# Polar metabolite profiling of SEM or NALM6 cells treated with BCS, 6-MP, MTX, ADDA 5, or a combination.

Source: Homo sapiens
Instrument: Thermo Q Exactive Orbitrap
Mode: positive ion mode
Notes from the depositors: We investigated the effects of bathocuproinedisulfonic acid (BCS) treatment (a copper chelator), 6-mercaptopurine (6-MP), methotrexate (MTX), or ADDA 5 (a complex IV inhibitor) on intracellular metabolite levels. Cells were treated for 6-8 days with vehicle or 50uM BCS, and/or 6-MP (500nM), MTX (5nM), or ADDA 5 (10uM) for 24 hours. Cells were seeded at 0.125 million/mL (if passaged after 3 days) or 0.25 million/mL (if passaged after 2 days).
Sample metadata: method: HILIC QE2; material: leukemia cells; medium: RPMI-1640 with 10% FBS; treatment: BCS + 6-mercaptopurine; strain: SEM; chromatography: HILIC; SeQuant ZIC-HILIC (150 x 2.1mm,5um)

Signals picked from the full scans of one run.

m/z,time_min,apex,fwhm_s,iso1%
179.129,6.00,3.2e5,35,-
218.103,6.00,3.0e5,56,-
177.077,6.00,2.9e5,59,-
210.135,6.00,2.8e5,35,-
243.135,6.00,2.6e5,35,-
224.114,6.00,2.6e5,47,-
235.130,6.00,2.4e5,9,-
249.145,6.00,2.3e5,12,-
232.119,6.00,2.3e5,48,-
157.108,6.00,1.9e5,56,-
272.161,6.00,1.6e5,16,-
274.140,6.00,1.3e5,9,-
86.084,6.03,4.7e5,23,-
118.065,6.03,2.5e5,16,-
136.051,6.03,2.3e5,64,-
354.987,6.03,1.6e5,25,-
200.093,6.03,1.5e5,54,-
786.598,6.05,2.2e5,20,-
225.087,6.05,2.0e5,22,-
80.049,6.05,2.0e5,36,-
335.015,6.05,1.6e5,29,-
140.016,6.05,1.5e5,67,-
99.079,6.08,1.4e6,9,-
98.047,6.10,5.7e5,18,-
99.068,6.10,4.8e5,17,-
196.060,6.10,4.2e5,18,-
71.060,6.10,1.6e5,61,-
167.101,6.10,1.2e5,20,-
98.068,6.13,1.9e5,13,-
190.071,6.13,1.9e5,29,-
203.112,6.13,1.5e5,23,-
110.060,6.13,1.2e5,93,-
131.082,6.15,5.2e5,32,-
166.061,6.15,1.9e5,42,-
225.098,6.15,1.7e5,54,-
169.097,6.15,1.3e5,41,-
75.055,6.18,5.4e5,36,-
207.124,6.18,2.6e5,26,-
180.088,6.18,2.4e5,16,-
116.071,6.18,1.4e5,35,-
76.039,6.20,1.5e6,9,-
119.082,6.20,1.3e6,7,-
101.035,6.20,1.2e6,6,-
154.097,6.20,1.1e6,61,-
256.056,6.20,1.0e6,13,-
126.066,6.20,1.0e6,62,-
155.093,6.20,9.9e5,6,-
128.082,6.20,9.5e5,54,-
130.098,6.20,8.1e5,22,-
117.066,6.20,8.0e5,29,-
99.092,6.20,6.7e5,32,-
194.104,6.20,5.8e5,37,-
141.077,6.20,5.1e5,32,-
142.061,6.20,5.1e5,48,-
143.082,6.20,4.6e5,32,-
168.113,6.20,4.4e5,47,-
184.108,6.20,4.1e5,41,-
191.093,6.20,3.9e5,25,-
129.066,6.20,3.8e5,13,-
116.082,6.20,3.8e5,38,-
108.056,6.20,3.6e5,19,-
168.077,6.20,3.5e5,37,-
144.113,6.20,3.2e5,41,-
98.068,6.20,3.1e5,29,-
172.072,6.20,3.0e5,41,-
130.061,6.20,2.9e5,45,-
205.108,6.20,2.7e5,41,-
238.130,6.20,2.2e5,32,-
113.107,6.20,2.1e5,57,-
198.087,6.20,2.0e5,56,-
299.123,6.20,2.0e5,23,-
111.075,6.20,1.9e5,38,-
173.082,6.20,1.7e5,26,-
132.077,6.20,1.6e5,39,-
211.082,6.20,1.5e5,34,-
273.083,6.20,1.5e5,13,-
160.108,6.20,1.5e5,47,-
193.072,6.20,1.5e5,16,-
219.098,6.20,1.4e5,7,-
174.087,6.20,1.4e5,28,-
162.066,6.20,1.4e5,13,-
273.108,6.20,1.3e5,40,-
196.119,6.22,1.1e6,60,-
152.082,6.22,8.7e5,35,-
170.092,6.22,7.3e5,37,-
193.108,6.22,6.0e5,34,-
127.087,6.22,5.7e5,35,-
195.088,6.22,4.5e5,16,-
213.098,6.22,3.5e5,16,-
222.135,6.22,3.4e5,31,-
211.119,6.22,3.0e5,23,-
236.114,6.22,3.0e5,25,-
100.051,6.22,2.9e5,23,-
145.097,6.22,2.9e5,13,-
171.088,6.22,2.8e5,16,-
181.072,6.22,2.7e5,40,-
233.114,6.22,2.6e5,34,-
194.092,6.22,2.5e5,25,-
186.087,6.22,2.4e5,15,-
250.130,6.22,2.4e5,13,-
216.087,6.22,2.3e5,23,-
234.135,6.22,2.2e5,16,-
180.077,6.22,2.1e5,36,-
261.145,6.22,2.1e5,32,-
207.088,6.22,2.0e5,18,-
200.103,6.22,2.0e5,18,-
218.140,6.22,1.9e5,40,-
212.114,6.22,1.8e5,26,-
101.107,6.22,1.7e5,57,-
137.090,6.22,1.5e5,48,-
133.061,6.22,1.5e5,35,-
198.099,6.22,1.5e5,35,-
246.135,6.22,1.5e5,18,-
217.108,6.22,1.4e5,22,-
288.156,6.22,1.3e5,15,-
254.124,6.22,1.3e5,15,-
160.072,6.22,1.3e5,31,-
201.098,6.22,1.2e5,44,-
152.093,6.22,1.2e5,12,-
216.098,6.22,1.2e5,16,-
205.097,6.25,1.1e6,15,-
202.109,6.25,9.7e5,56,-
90.055,6.25,8.9e5,23,-
192.050,6.25,8.6e5,28,-
216.134,6.25,8.4e5,18,-
197.103,6.25,8.2e5,54,-
158.068,6.25,7.4e5,13,-
155.069,6.25,7.4e5,6,-
160.060,6.25,7.3e5,13,-
113.023,6.25,6.6e5,25,-
189.113,6.25,3.8e5,44,-
180.096,6.25,2.8e5,39,-
172.067,6.25,1.9e5,21,-
103.050,6.25,1.6e5,45,-
91.050,6.25,1.4e5,18,-
104.053,6.27,9.8e5,15,-
130.050,6.27,4.2e5,37,-
195.124,6.27,3.6e5,44,-
229.119,6.27,3.1e5,53,-
157.072,6.27,2.9e5,19,-
191.129,6.27,2.5e5,25,-
245.151,6.27,2.5e5,15,-
210.098,6.27,2.3e5,47,-
107.065,6.27,2.3e5,15,-
258.146,6.27,1.9e5,22,-
251.125,6.27,1.8e5,37,-
226.130,6.27,1.7e5,42,-
208.156,6.27,1.6e5,28,-
224.151,6.27,1.5e5,16,-
270.146,6.27,1.3e5,10,-
236.150,6.27,1.3e5,13,-
274.141,6.27,1.3e5,13,-
209.103,6.30,3.3e5,50,-
140.044,6.32,2.5e5,13,-
137.045,6.32,2.0e5,25,-
223.119,6.32,1.9e5,32,-
146.060,6.32,1.8e5,13,-
156.066,6.32,1.7e5,82,-
265.140,6.32,1.5e5,43,-
167.112,6.35,1.2e5,47,-
118.065,6.37,1.2e5,26,-
124.082,6.39,1.3e6,18,-
155.093,6.42,1.0e6,28,-
124.083,6.44,8.2e5,24,-
103.058,6.44,3.1e5,32,-
72.044,6.44,2.5e5,42,-
100.112,6.47,5.9e5,47,-
217.082,6.47,4.7e5,45,-
185.103,6.47,2.9e5,60,-
146.092,6.47,1.7e5,32,-
124.072,6.47,1.5e5,10,-
100.063,6.49,1.4e6,6,-
99.079,6.49,1.3e6,9,-
76.039,6.49,1.1e6,10,-
86.079,6.49,9.5e5,12,-
107.060,6.49,8.9e5,6,-
115.050,6.49,8.2e5,10,-
319.065,6.49,7.8e5,22,11
123.055,6.49,6.5e5,35,-
124.051,6.49,6.0e5,15,-
99.068,6.49,5.2e5,6,-
82.053,6.49,5.1e5,15,-
96.068,6.49,4.2e5,15,-
317.097,6.49,3.6e5,15,-
262.092,6.49,2.7e5,35,-
128.034,6.49,2.1e5,40,-
289.055,6.49,2.0e5,25,-
420.955,6.49,1.9e5,9,-
434.934,6.49,1.8e5,19,-
199.071,6.49,1.7e5,41,-
341.047,6.49,1.6e5,21,-
80.049,6.49,1.5e5,22,-
135.081,6.49,1.4e5,55,-
70.065,6.49,1.3e5,16,-
814.932,6.52,1.2e6,7,32
836.912,6.52,3.1e5,10,-
217.045,6.57,1.2e6,18,-
182.092,6.57,4.4e5,48,-
274.067,6.57,3.5e5,6,-
233.077,6.57,3.3e5,40,-
